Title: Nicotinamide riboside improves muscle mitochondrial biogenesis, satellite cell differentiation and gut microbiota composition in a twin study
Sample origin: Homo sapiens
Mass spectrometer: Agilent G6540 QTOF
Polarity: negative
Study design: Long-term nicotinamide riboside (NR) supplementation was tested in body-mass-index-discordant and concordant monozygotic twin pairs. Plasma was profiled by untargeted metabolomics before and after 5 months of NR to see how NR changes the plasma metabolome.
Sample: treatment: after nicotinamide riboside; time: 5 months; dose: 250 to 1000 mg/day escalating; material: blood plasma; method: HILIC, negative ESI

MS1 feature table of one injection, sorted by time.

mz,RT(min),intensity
500.994,2.79,1.1e3
665.001,2.79,1.1e3
538.997,2.79,9.9e2
641.007,2.79,9.3e2
354.994,2.79,9.3e2
829.005,2.79,9.2e2
298.995,2.79,8.8e2
342.985,2.79,8.8e2
508.994,2.80,1.1e3
416.994,2.80,9.9e2
524.996,2.80,9.7e2
348.993,2.80,9.3e2
402.992,2.80,8.5e2
306.996,2.80,8.3e2
526.998,2.80,8.3e2
372.997,2.81,9.9e2
599.002,2.81,9.8e2
412.993,2.81,9.5e2
561.001,2.81,8.7e2
366.985,2.81,8.2e2
256.987,2.82,1.1e3
646.996,2.82,8.5e2
688.987,2.82,8.0e2
314.996,2.83,9.7e2
378.991,2.83,9.4e2
248.961,2.83,9.3e2
743.014,2.83,8.1e2
636.992,2.84,1.1e3
388.993,2.84,9.4e2
316.992,2.84,9.3e2
617.001,2.84,8.9e2
480.997,2.84,8.7e2
463.000,2.84,8.6e2
604.993,2.84,8.3e2
272.997,2.84,8.2e2
567.002,2.85,1.0e3
414.999,2.85,9.7e2
574.998,2.85,9.6e2
352.991,2.85,8.7e2
404.995,2.85,8.6e2
838.989,2.85,8.6e2
244.990,2.86,1.1e3
444.993,2.86,1.0e3
605.004,2.86,9.0e2
707.003,2.87,9.9e2
452.995,2.87,9.6e2
322.990,2.87,9.3e2
402.997,2.87,9.1e2
476.992,2.87,8.9e2
549.000,2.87,8.4e2
470.999,2.88,1.1e3
614.996,2.88,9.8e2
640.999,2.88,9.7e2
649.002,2.88,8.8e2
560.997,2.88,8.6e2
568.989,2.88,8.5e2
658.994,2.88,8.2e2
380.994,2.88,8.1e2
259.000,2.89,1.1e3
584.996,2.89,1.0e3
473.001,2.89,9.8e2
545.002,2.89,9.1e2
360.993,2.89,9.0e2
394.992,2.89,8.6e2
620.999,2.89,8.5e2
729.008,2.89,8.5e2
777.005,2.89,8.1e2
396.992,2.90,9.8e2
338.996,2.90,9.3e2
559.004,2.90,8.7e2
528.995,2.90,8.0e2
426.990,2.91,1.0e3
308.996,2.91,9.7e2
456.996,2.91,9.7e2
336.990,2.91,9.4e2
847.004,2.91,8.0e2
354.995,2.92,1.0e3
801.004,2.92,9.4e2
262.993,2.92,8.9e2
314.991,2.93,9.3e2
521.002,2.93,8.5e2
274.994,2.93,8.3e2
366.994,2.94,1.0e3
564.998,2.94,9.9e2
406.997,2.94,9.3e2
346.994,2.94,9.0e2
404.996,2.94,8.7e2
506.991,2.94,8.7e2
334.993,2.94,8.4e2
630.999,2.95,1.1e3
418.997,2.95,1.0e3
538.999,2.95,9.0e2
556.991,2.95,8.4e2
669.000,2.95,8.2e2
259.000,2.95,8.2e2
729.000,2.95,8.0e2
424.994,2.96,1.0e3
382.997,2.96,9.1e2
526.993,2.96,8.6e2
528.999,2.96,8.2e2
613.002,2.96,8.2e2
488.995,2.97,1.1e3
536.997,2.97,1.0e3
601.003,2.97,9.0e2
436.997,2.97,8.5e2
334.989,2.97,8.3e2
492.995,2.98,1.1e3
645.000,2.98,9.0e2
677.000,2.98,8.2e2
694.999,2.98,8.1e2
440.996,2.99,1.3e3
667.000,2.99,1.1e3
486.991,2.99,9.9e2
502.998,2.99,9.7e2
462.995,2.99,9.2e2
447.000,2.99,9.2e2
412.993,2.99,9.2e2
362.989,2.99,9.1e2
484.994,2.99,9.1e2
679.002,2.99,8.2e2
416.994,3.00,9.2e2
585.001,3.00,8.8e2
486.996,3.00,8.6e2
506.999,3.00,8.5e2
350.991,3.01,1.1e3
450.992,3.01,1.1e3
580.998,3.01,1.0e3
769.004,3.01,9.4e2
318.991,3.01,8.8e2
711.003,3.01,8.5e2
378.997,3.01,8.4e2
332.998,3.02,1.1e3
423.001,3.02,1.1e3
691.007,3.02,1.0e3
590.994,3.02,9.9e2
514.997,3.02,9.4e2
444.989,3.02,8.9e2
687.001,3.02,8.4e2
448.999,3.02,8.3e2
292.988,3.02,8.3e2
563.000,3.03,1.0e3
620.994,3.03,1.0e3
180.974,3.03,9.3e2
610.998,3.03,8.9e2
372.990,3.03,8.8e2
600.995,3.03,8.8e2
316.992,3.03,8.7e2
414.994,3.03,8.6e2
455.003,3.03,8.5e2
622.997,3.04,1.0e3
400.998,3.04,1.0e3
520.994,3.04,9.6e2
468.996,3.04,9.4e2
919.006,3.04,8.5e2
308.998,3.06,1.2e3
490.993,3.06,1.2e3
392.988,3.06,1.2e3
244.987,3.06,1.1e3
388.998,3.06,1.0e3
504.996,3.06,8.8e2
681.001,3.06,8.5e2
586.993,3.06,8.5e2
308.995,3.07,1.2e3
518.995,3.07,1.0e3
807.004,3.07,9.6e2
448.992,3.07,9.4e2
661.001,3.07,9.3e2
523.001,3.07,9.1e2
322.995,3.07,9.1e2
568.995,3.07,8.9e2
254.989,3.07,8.5e2
438.994,3.07,8.4e2
1033.991,3.07,8.1e2
671.001,3.07,8.1e2
296.996,3.08,1.2e3
540.997,3.08,1.2e3
478.997,3.08,1.2e3
444.995,3.08,1.0e3
398.991,3.08,1.0e3
534.996,3.08,1.0e3
510.997,3.08,9.7e2
678.999,3.08,9.5e2
570.995,3.08,9.3e2
776.998,3.08,9.1e2
602.997,3.08,8.7e2
344.990,3.08,8.2e2
699.002,3.08,8.0e2
294.984,3.09,1.2e3
376.986,3.09,1.1e3
554.999,3.09,1.1e3
296.999,3.09,1.0e3
582.998,3.09,1.0e3
226.995,3.09,9.6e2
527.000,3.09,8.8e2
386.990,3.09,8.6e2
498.994,3.09,8.2e2
737.001,3.09,8.1e2
328.993,3.09,8.0e2
372.998,3.10,1.2e3
629.001,3.10,1.2e3
